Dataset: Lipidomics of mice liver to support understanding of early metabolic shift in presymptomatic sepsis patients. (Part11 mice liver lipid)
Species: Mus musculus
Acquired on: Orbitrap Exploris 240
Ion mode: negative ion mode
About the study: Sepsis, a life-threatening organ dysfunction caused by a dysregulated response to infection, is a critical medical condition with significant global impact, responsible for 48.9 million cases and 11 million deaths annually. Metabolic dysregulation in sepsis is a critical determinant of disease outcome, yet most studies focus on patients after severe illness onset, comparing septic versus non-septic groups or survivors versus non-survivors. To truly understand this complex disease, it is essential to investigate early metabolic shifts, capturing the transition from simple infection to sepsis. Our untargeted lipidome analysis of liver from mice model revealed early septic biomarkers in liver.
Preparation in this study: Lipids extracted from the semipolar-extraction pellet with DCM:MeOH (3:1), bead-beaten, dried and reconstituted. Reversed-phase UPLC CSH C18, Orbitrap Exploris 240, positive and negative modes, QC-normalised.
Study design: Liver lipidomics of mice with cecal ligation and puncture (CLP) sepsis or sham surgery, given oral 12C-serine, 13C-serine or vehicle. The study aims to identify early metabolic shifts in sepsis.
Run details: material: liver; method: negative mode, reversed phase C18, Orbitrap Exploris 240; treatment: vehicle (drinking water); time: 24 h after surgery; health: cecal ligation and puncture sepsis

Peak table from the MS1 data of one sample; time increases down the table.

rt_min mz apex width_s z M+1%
13.76 639.128 3.7e5 4 1 58
13.76 965.210 1.7e5 5 - -
13.76 967.208 9.7e4 5 - -
13.76 715.572 6.4e4 4 - -
13.77 968.224 3.9e5 4 1 82
13.77 964.211 1.8e5 4 - -
13.77 1152.190 1.5e5 4 - -
13.77 977.231 8.8e4 3 1 81
13.77 1180.208 8.5e4 3 - -
13.78 1219.134 3.0e5 4 1 70
13.78 1217.135 2.4e5 7 1 102
13.78 782.606 8.3e4 4 1 43
13.79 756.591 2.2e5 4 1 47
13.79 1155.189 1.5e5 6 1 64
13.79 949.163 1.0e5 5 1 73
13.79 702.809 6.4e4 25 - -
13.80 772.586 2.0e5 4 1 56
13.80 743.447 8.6e4 3 - -
13.81 778.567 1.9e5 4 1 57
13.81 651.550 1.6e5 4 1 40
13.82 706.560 3.0e5 4 1 37
13.82 752.550 6.6e4 4 - -
13.84 922.659 2.9e5 4 1 60
13.84 1056.246 2.4e5 3 - -
13.84 1235.145 2.4e5 3 1 89
13.84 1058.243 1.4e5 3 - -
13.84 927.677 1.3e5 5 1 48
13.84 871.660 1.2e5 3 1 76
13.84 1379.112 1.2e5 5 1 106
13.84 995.664 8.5e4 4 - -
13.84 1146.094 8.2e4 8 1 92
13.84 990.648 8.0e4 4 1 66
13.84 886.656 7.2e4 5 1 46
13.85 709.542 2.1e5 4 1 44
13.85 875.144 1.9e5 4 1 73
13.85 1171.237 1.8e5 4 1 69
13.85 777.531 1.4e5 4 1 30
13.85 781.504 1.1e5 4 1 60
13.85 1120.239 9.2e4 3 - -
13.85 780.372 7.8e4 5 - -
13.86 818.628 2.2e5 4 1 57
13.86 527.447 2.0e5 5 1 45
13.86 896.643 1.4e5 3 1 62
13.87 833.674 1.3e5 5 1 53
13.89 804.581 3.4e5 4 1 56
13.89 760.562 1.5e5 3 1 64
13.89 779.492 9.6e4 3 - -
13.89 771.461 8.9e4 3 - -
13.91 656.558 2.2e5 5 - -
13.91 566.835 8.6e4 68 - -
13.91 581.526 6.8e4 28 - -
13.92 203.087 3.5e5 5 - -
13.92 1170.238 3.0e5 5 - -
13.92 1260.286 2.5e5 4 - -
13.92 288.936 2.1e5 85 - -
13.92 877.143 2.0e5 3 1 46
13.92 1232.202 1.3e5 5 - -
13.92 1291.278 1.2e5 3 1 95
13.92 1114.228 1.1e5 5 - -
13.92 1331.250 1.1e5 4 1 115
13.92 248.900 9.7e4 58 - -
13.92 424.911 9.4e4 83 - -
13.92 530.867 9.0e4 57 - -
13.92 1363.192 8.7e4 4 - -
13.92 952.234 7.8e4 3 - -
13.93 1261.286 3.5e5 4 1 91
13.93 224.027 3.4e5 3 - -
13.93 225.025 3.3e5 3 - -
13.93 1273.306 3.2e5 3 1 101
13.93 1091.222 3.1e5 4 1 94
13.93 240.059 3.0e5 3 - -
13.93 387.097 2.9e5 3 1 26
13.93 203.074 2.2e5 4 - -
13.93 1153.188 2.2e5 5 1 71
13.93 508.876 2.1e5 52 - -
13.93 568.088 1.8e5 3 1 47
13.93 241.056 1.8e5 4 - -
13.93 1346.218 1.7e5 3 1 90
13.93 875.145 1.7e5 4 - -
13.93 1374.183 1.6e5 3 1 89
13.93 201.071 1.4e5 5 - -
13.93 1378.184 1.4e5 3 - -
13.93 1385.259 1.3e5 3 1 72
13.93 1277.100 1.3e5 9 - -
13.93 1367.256 1.3e5 5 1 126
13.93 1389.170 1.1e5 4 - -
13.93 1272.302 1.1e5 3 - -
13.93 835.645 1.0e5 3 - -
13.93 780.825 9.1e4 7 - -
13.93 316.887 7.8e4 4 - -
13.93 1369.156 6.8e4 17 - -
13.94 1326.169 3.4e5 5 1 122
13.94 913.663 3.3e5 4 1 49
13.94 1336.196 3.2e5 5 - -
13.94 567.088 2.6e5 3 - -
13.94 576.863 1.9e5 87 - -
13.94 1152.189 1.7e5 4 - -
13.94 300.902 1.6e5 92 - -
13.94 981.650 1.5e5 4 - -
13.94 1097.204 1.5e5 3 1 91
13.94 1361.289 1.5e5 5 1 117
13.94 1151.188 1.5e5 6 - -
13.94 634.822 1.1e5 7 - -
13.94 1359.300 1.1e5 4 1 88
13.94 430.860 8.3e4 20 - -
13.96 1176.178 2.2e5 8 - -
13.96 1121.207 1.2e5 3 - -
13.96 1203.176 1.2e5 5 1 111
13.96 1180.199 1.2e5 5 - -
13.96 259.934 1.2e5 167 - -
13.96 1349.180 9.6e4 5 1 132
13.97 1278.102 1.1e5 15 - -
13.97 1179.182 8.9e4 10 - -
13.97 498.848 7.9e4 41 - -
13.98 1194.160 1.4e5 3 1 74
13.98 1192.164 7.9e4 4 1 99
14.02 1157.168 2.3e5 9 1 93
14.02 1319.144 7.1e4 4 1 90
14.03 1169.238 3.2e5 5 1 105
14.03 1085.128 3.1e5 4 1 99
14.03 461.116 2.0e5 4 1 35
14.03 666.604 1.8e5 4 1 43
14.03 969.193 1.3e5 5 - -
14.03 1125.209 1.2e5 5 - -
14.03 1119.237 1.2e5 3 1 91
14.03 656.576 9.8e4 4 1 60
14.03 507.121 8.6e4 5 - -
14.03 683.595 7.8e4 3 - -
14.04 1093.220 3.1e5 5 - -
14.04 1092.222 2.3e5 5 - -
14.04 1126.209 1.6e5 4 1 88
14.04 637.589 1.4e5 5 1 45
14.04 1096.218 9.8e4 5 - -
14.04 1114.228 8.6e4 5 - -
14.04 627.559 6.8e4 5 - -
14.05 747.136 6.5e4 5 - -
14.07 789.144 8.8e4 4 - -
14.07 790.145 7.3e4 4 1 71
14.09 720.371 1.2e5 3 1 40
14.10 695.594 3.2e5 4 1 46
14.10 691.581 2.6e5 5 1 43
14.10 746.591 2.4e5 4 1 45
14.10 710.631 9.9e4 5 1 36
14.10 756.591 9.8e4 5 1 49
14.10 792.581 8.5e4 4 1 65
14.10 700.601 6.6e4 5 1 60
14.11 1153.188 1.5e5 5 1 78
14.11 692.620 1.2e5 7 1 58
14.11 682.591 7.9e4 6 - -
14.11 1185.175 7.2e4 5 1 117
14.12 1118.211 3.1e5 5 1 49
14.12 652.588 2.5e5 4 1 40
14.12 642.559 1.2e5 3 1 44
14.12 1151.191 9.6e4 6 1 115
14.12 1099.199 6.3e4 11 - -
14.13 1139.242 1.3e5 4 1 111
14.13 1229.206 1.1e5 5 1 96
14.14 842.673 9.4e4 4 1 45
14.15 1085.128 2.4e5 4 1 100
14.16 1207.261 1.8e5 5 1 80
14.16 1205.262 1.6e5 11 - -
14.16 1243.240 6.6e4 7 1 93
14.17 1423.179 8.9e4 5 - -
14.19 758.606 6.2e4 5 - -
14.20 668.575 1.5e5 4 - -
14.20 203.074 9.9e4 5 - -
14.20 298.047 8.9e4 3 - -
14.20 1433.319 8.3e4 3 1 95
14.20 1439.186 8.3e4 5 - -
14.20 1406.275 7.5e4 4 1 71
14.20 1366.296 7.5e4 3 1 69
14.20 1437.204 6.5e4 5 - -
14.21 1411.215 3.6e5 5 1 115
14.21 678.604 3.4e5 4 1 46
14.21 297.047 2.9e5 3 - -
14.21 224.027 2.8e5 3 - -
14.21 1400.186 2.8e5 4 1 109
14.21 1334.304 2.4e5 5 1 132
14.21 1410.213 2.4e5 5 - -
14.21 1435.311 2.2e5 4 1 69
14.21 203.087 2.2e5 4 - -
14.21 225.025 2.0e5 4 - -
14.21 1347.325 2.0e5 3 1 113
14.21 387.097 1.8e5 3 - -
14.21 240.059 1.6e5 3 - -
14.21 1420.236 1.4e5 4 1 103
14.21 1424.189 1.3e5 4 1 81
14.21 1027.253 9.9e4 3 - -
14.21 989.648 9.2e4 5 - -
14.21 1268.229 8.6e4 6 - -
14.21 1131.641 7.9e4 3 - -
14.21 492.898 7.5e4 42 - -
14.21 1026.252 7.4e4 3 - -
14.21 1461.287 7.4e4 4 - -
14.21 462.879 6.9e4 5 - -
14.22 1441.280 1.4e5 3 1 105
14.22 917.648 1.2e5 4 - -
14.22 849.662 1.2e5 5 1 49
14.22 1063.652 1.0e5 5 1 64
14.22 241.057 1.0e5 3 - -
